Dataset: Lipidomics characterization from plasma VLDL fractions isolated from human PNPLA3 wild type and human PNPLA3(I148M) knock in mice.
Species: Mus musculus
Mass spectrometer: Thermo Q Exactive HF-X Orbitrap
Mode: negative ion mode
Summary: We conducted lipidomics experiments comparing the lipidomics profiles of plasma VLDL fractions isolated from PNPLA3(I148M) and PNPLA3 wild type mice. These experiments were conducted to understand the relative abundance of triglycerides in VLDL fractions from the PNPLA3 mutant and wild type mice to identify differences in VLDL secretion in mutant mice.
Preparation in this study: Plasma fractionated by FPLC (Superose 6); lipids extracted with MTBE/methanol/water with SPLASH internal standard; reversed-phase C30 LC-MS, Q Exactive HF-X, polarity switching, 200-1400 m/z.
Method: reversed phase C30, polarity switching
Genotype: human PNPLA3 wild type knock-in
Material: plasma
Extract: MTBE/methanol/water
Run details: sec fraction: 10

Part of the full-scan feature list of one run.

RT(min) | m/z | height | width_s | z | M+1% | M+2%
22.84 | 737.7031 | 1.0e5 | 14 | - | - | -
22.84 | 719.5871 | 1.0e5 | 45 | - | - | -
22.84 | 315.1036 | 1.0e5 | 5 | - | - | -
22.84 | 219.1093 | 9.4e4 | 11 | - | - | -
22.84 | 258.1214 | 9.3e4 | 7 | - | - | -
22.86 | 249.1192 | 1.0e5 | 32 | - | - | -
22.87 | 854.9625 | 1.3e5 | 10 | - | - | -
22.87 | 654.6116 | 1.1e5 | 7 | - | - | -
22.87 | 262.0753 | 1.1e5 | 4 | - | - | -
22.87 | 345.9830 | 7.4e4 | 6 | - | - | -
22.89 | 221.1544 | 1.1e5 | 35 | - | - | -
22.89 | 553.5027 | 1.1e5 | 19 | - | - | -
22.89 | 542.8556 | 8.4e4 | 6 | - | - | -
22.89 | 243.0604 | 8.2e4 | 5 | - | - | -
22.89 | 527.4449 | 7.6e4 | 11 | - | - | -
22.89 | 504.8764 | 6.1e4 | 9 | - | - | -
22.90 | 383.3535 | 1.3e5 | 49 | - | - | -
22.90 | 641.5982 | 1.3e5 | 122 | - | - | -
22.90 | 548.8826 | 9.7e4 | 5 | - | - | -
22.90 | 506.8735 | 9.5e4 | 11 | - | - | -
22.90 | 522.9105 | 7.6e4 | 5 | - | - | -
22.90 | 793.7660 | 7.3e4 | 8 | - | - | -
22.92 | 919.9063 | 1.3e5 | 4 | 1 | 67 | -
22.92 | 255.1100 | 9.0e4 | 18 | - | - | -
22.92 | 247.7951 | 7.7e4 | 13 | - | - | -
22.93 | 731.6232 | 1.8e5 | 169 | - | - | -
22.93 | 492.8566 | 1.0e5 | 11 | - | - | -
22.95 | 262.9894 | 1.0e5 | 9 | - | - | -
22.95 | 427.1567 | 8.2e4 | 16 | - | - | -
22.96 | 652.6342 | 8.0e4 | 11 | - | - | -
22.97 | 501.4411 | 9.8e4 | 9 | - | - | -
22.97 | 400.1088 | 7.0e4 | 4 | - | - | -
22.99 | 458.8949 | 1.3e5 | 32 | - | - | -
22.99 | 249.0233 | 9.2e4 | 7 | - | - | -
22.99 | 753.7226 | 7.1e4 | 6 | - | - | -
23.00 | 269.1401 | 1.1e5 | 26 | - | - | -
23.00 | 230.0414 | 1.1e5 | 17 | - | - | -
23.00 | 793.6305 | 1.0e5 | 12 | - | - | -
23.00 | 402.9850 | 7.2e4 | 6 | - | - | -
23.02 | 455.4115 | 1.8e5 | 73 | - | - | -
23.02 | 394.9763 | 1.1e5 | 6 | - | - | -
23.02 | 738.7061 | 7.2e4 | 12 | - | - | -
23.04 | 357.1530 | 1.7e5 | 139 | - | - | -
23.04 | 247.0941 | 1.2e5 | 14 | - | - | -
23.04 | 654.6117 | 1.2e5 | 72 | - | - | -
23.04 | 725.6922 | 1.1e5 | 15 | - | - | -
23.04 | 346.8722 | 1.1e5 | 7 | - | - | -
23.04 | 317.9656 | 1.0e5 | 17 | - | - | -
23.04 | 301.0765 | 9.2e4 | 9 | - | - | -
23.04 | 524.5133 | 9.1e4 | 6 | - | - | -
23.04 | 361.1483 | 8.9e4 | 7 | - | - | -
23.05 | 466.9448 | 1.2e5 | 49 | - | - | -
23.05 | 249.1498 | 1.2e5 | 28 | - | - | -
23.05 | 358.0872 | 1.1e5 | 20 | - | - | -
23.05 | 542.8555 | 9.6e4 | 24 | - | - | -
23.05 | 727.6011 | 8.2e4 | 17 | - | - | -
23.05 | 456.8982 | 7.7e4 | 6 | - | - | -
23.08 | 498.7864 | 1.9e5 | 4 | - | - | -
23.08 | 225.8971 | 8.4e4 | 4 | - | - | -
23.09 | 248.7309 | 1.9e5 | 12 | - | - | -
23.09 | 682.6429 | 1.0e5 | 4 | - | - | -
23.09 | 496.4829 | 1.0e5 | 16 | - | - | -
23.09 | 229.9159 | 6.5e4 | 9 | - | - | -
23.11 | 892.8790 | 1.2e5 | 16 | - | - | -
23.11 | 852.9649 | 1.1e5 | 11 | - | - | -
23.11 | 243.0603 | 1.1e5 | 16 | - | - | -
23.11 | 301.5253 | 7.7e4 | 8 | - | - | -
23.11 | 719.7312 | 6.8e4 | 6 | - | - | -
23.11 | 201.1494 | 6.4e4 | 7 | - | - | -
23.12 | 544.9671 | 1.1e5 | 32 | - | - | -
23.12 | 510.8824 | 9.3e4 | 6 | - | - | -
23.12 | 678.6857 | 9.0e4 | 13 | - | - | -
23.14 | 300.9763 | 1.1e5 | 16 | - | - | -
23.14 | 208.0725 | 1.1e5 | 9 | - | - | -
23.14 | 508.8944 | 9.6e4 | 31 | - | - | -
23.14 | 490.8587 | 9.5e4 | 5 | - | - | -
23.14 | 594.9640 | 7.8e4 | 13 | - | - | -
23.14 | 293.1029 | 7.6e4 | 4 | - | - | -
23.14 | 219.0984 | 7.0e4 | 12 | - | - | -
23.15 | 808.7845 | 2.1e5 | 103 | - | - | -
23.15 | 557.5033 | 1.6e5 | 26 | - | - | -
23.15 | 386.1299 | 1.1e5 | 41 | - | - | -
23.15 | 315.0820 | 1.1e5 | 13 | - | - | -
23.15 | 486.9529 | 1.0e5 | 11 | - | - | -
23.15 | 556.8713 | 9.8e4 | 14 | - | - | -
23.15 | 204.9701 | 8.5e4 | 11 | - | - | -
23.15 | 793.7643 | 8.4e4 | 10 | - | - | -
23.17 | 525.4516 | 1.1e5 | 7 | - | - | -
23.18 | 314.1090 | 1.4e5 | 39 | - | - | -
23.20 | 507.2079 | 2.0e5 | 8 | - | - | -
23.20 | 292.0905 | 1.2e5 | 17 | - | - | -
23.20 | 501.4426 | 9.5e4 | 9 | - | - | -
23.20 | 439.8891 | 8.5e4 | 13 | - | - | -
23.21 | 781.7551 | 8.0e4 | 8 | - | - | -
23.23 | 262.0751 | 1.4e5 | 34 | - | - | -
23.23 | 457.1677 | 8.5e4 | 6 | - | - | -
23.24 | 514.4547 | 1.9e5 | 35 | - | - | -
23.24 | 744.5996 | 1.0e5 | 13 | - | - | -
23.24 | 213.0991 | 1.0e5 | 21 | - | - | -
23.24 | 584.8413 | 8.7e4 | 12 | - | - | -
23.24 | 200.9191 | 8.6e4 | 29 | - | - | -
23.24 | 241.1444 | 7.7e4 | 5 | - | - | -
23.26 | 502.7808 | 1.4e5 | 7 | - | - | -
23.26 | 250.9806 | 1.2e5 | 17 | - | - | -
23.26 | 317.9657 | 1.2e5 | 8 | - | - | -
23.26 | 385.1346 | 1.2e5 | 15 | - | - | -
23.26 | 225.8971 | 1.1e5 | 8 | - | - | -
23.26 | 331.1128 | 1.1e5 | 8 | - | - | -
23.26 | 378.9187 | 8.4e4 | 17 | - | - | -
23.26 | 202.9179 | 7.0e4 | 7 | - | - | -
23.26 | 315.1426 | 6.8e4 | 11 | - | - | -
23.27 | 691.6983 | 1.6e5 | 47 | - | - | -
23.27 | 443.3736 | 8.7e4 | 17 | - | - | -
23.27 | 444.9735 | 7.5e4 | 9 | - | - | -
23.29 | 765.7342 | 1.2e5 | 15 | - | - | -
23.30 | 253.0891 | 9.6e4 | 13 | - | - | -
23.30 | 267.0106 | 7.2e4 | 6 | - | - | -
23.32 | 236.1056 | 1.3e5 | 182 | - | - | -
23.32 | 344.0911 | 1.1e5 | 20 | - | - | -
23.32 | 201.1130 | 1.0e5 | 23 | - | - | -
23.32 | 719.5865 | 8.7e4 | 9 | - | - | -
23.33 | 626.5806 | 1.5e5 | 142 | - | - | -
23.33 | 761.7766 | 1.0e5 | 14 | - | - | -
23.33 | 239.1293 | 7.7e4 | 8 | - | - | -
23.35 | 250.1600 | 9.8e4 | 38 | - | - | -
23.35 | 733.7457 | 9.6e4 | 12 | - | - | -
23.35 | 510.4977 | 8.9e4 | 9 | - | - | -
23.35 | 229.9375 | 7.3e4 | 12 | - | - | -
23.36 | 524.5139 | 1.1e5 | 14 | - | - | -
23.36 | 490.8591 | 1.0e5 | 13 | - | - | -
23.36 | 276.1036 | 8.8e4 | 13 | - | - | -
23.36 | 384.0838 | 8.0e4 | 7 | - | - | -
23.37 | 292.0905 | 1.3e5 | 10 | - | - | -
23.37 | 793.7654 | 1.2e5 | 11 | - | - | -
23.37 | 791.7877 | 1.0e5 | 4 | - | - | -
23.37 | 244.1068 | 9.8e4 | 18 | - | - | -
23.37 | 399.1505 | 9.1e4 | 8 | - | - | -
23.37 | 494.9714 | 8.3e4 | 17 | - | - | -
23.37 | 562.9432 | 6.8e4 | 12 | - | - | -
23.39 | 510.8826 | 1.1e5 | 17 | - | - | -
23.39 | 315.0820 | 1.0e5 | 17 | - | - | -
23.39 | 429.3574 | 9.8e4 | 30 | - | - | -
23.39 | 231.0484 | 9.4e4 | 15 | - | - | -
23.40 | 690.9557 | 2.1e5 | 84 | - | - | -
23.40 | 653.6086 | 2.1e5 | 92 | - | - | -
23.40 | 470.9135 | 1.1e5 | 4 | - | - | -
23.40 | 570.8906 | 7.6e4 | 7 | - | - | -
23.40 | 341.1587 | 7.5e4 | 9 | - | - | -
23.42 | 500.9063 | 1.5e5 | 16 | - | - | -
23.42 | 725.6927 | 1.1e5 | 18 | - | - | -
23.42 | 458.3925 | 9.7e4 | 22 | - | - | -
23.43 | 385.1347 | 1.1e5 | 18 | - | - | -
23.43 | 249.1181 | 1.1e5 | 17 | - | - | -
23.46 | 224.9355 | 1.5e5 | 13 | - | - | -
23.46 | 719.7302 | 9.7e4 | 8 | - | - | -
23.46 | 315.1035 | 9.6e4 | 21 | - | - | -
23.46 | 737.5819 | 9.0e4 | 12 | - | - | -
23.48 | 514.9218 | 1.2e5 | 81 | - | - | -
23.48 | 304.1268 | 1.2e5 | 10 | - | - | -
23.48 | 697.6604 | 1.2e5 | 56 | - | - | -
23.49 | 864.8465 | 1.7e5 | 64 | - | - | -
23.49 | 243.0603 | 1.3e5 | 34 | - | - | -
23.49 | 456.8981 | 1.1e5 | 64 | - | - | -
23.49 | 494.8528 | 9.7e4 | 19 | - | - | -
23.49 | 838.9485 | 9.1e4 | 14 | - | - | -
23.49 | 301.5256 | 8.8e4 | 15 | - | - | -
23.49 | 265.1477 | 8.1e4 | 3 | - | - | -
23.49 | 421.9425 | 7.1e4 | 8 | - | - | -
23.51 | 200.9190 | 9.8e4 | 24 | - | - | -
23.51 | 245.9890 | 8.8e4 | 5 | - | - | -
23.51 | 365.1348 | 7.2e4 | 7 | - | - | -
23.52 | 208.0725 | 9.7e4 | 11 | - | - | -
23.52 | 341.1085 | 9.6e4 | 8 | - | - | -
23.52 | 426.4041 | 8.9e4 | 16 | - | - | -
23.54 | 705.7146 | 1.2e5 | 20 | - | - | -
23.54 | 522.9107 | 1.1e5 | 53 | - | - | -
23.54 | 494.9709 | 1.0e5 | 4 | - | - | -
23.54 | 203.0205 | 9.7e4 | 5 | - | - | -
23.54 | 467.9481 | 9.6e4 | 44 | - | - | -
23.54 | 472.4076 | 8.9e4 | 12 | - | - | -
23.54 | 249.2195 | 8.6e4 | 5 | - | - | -
23.54 | 570.8253 | 6.4e4 | 7 | - | - | -
23.55 | 204.9701 | 9.5e4 | 10 | - | - | -
23.55 | 400.1087 | 7.6e4 | 7 | - | - | -
23.56 | 793.6302 | 1.3e5 | 38 | - | - | -
23.58 | 426.9512 | 1.2e5 | 86 | - | - | -
23.58 | 460.8916 | 8.9e4 | 7 | - | - | -
23.59 | 470.9393 | 2.4e5 | 154 | - | - | -
23.59 | 378.9186 | 1.3e5 | 15 | - | - | -
23.59 | 358.0868 | 1.0e5 | 19 | - | - | -
23.59 | 548.8826 | 8.0e4 | 7 | - | - | -
23.59 | 524.5138 | 7.5e4 | 7 | - | - | -
23.61 | 426.9853 | 1.1e5 | 29 | - | - | -
23.61 | 399.9600 | 1.0e5 | 18 | - | - | -
23.61 | 269.1400 | 8.5e4 | 12 | - | - | -
23.61 | 394.9765 | 6.1e4 | 5 | - | - | -
23.62 | 793.7646 | 9.4e4 | 10 | - | - | -
23.62 | 297.1534 | 8.6e4 | 10 | - | - | -
23.62 | 221.1543 | 8.4e4 | 22 | - | - | -
23.62 | 202.9179 | 8.2e4 | 10 | - | - | -
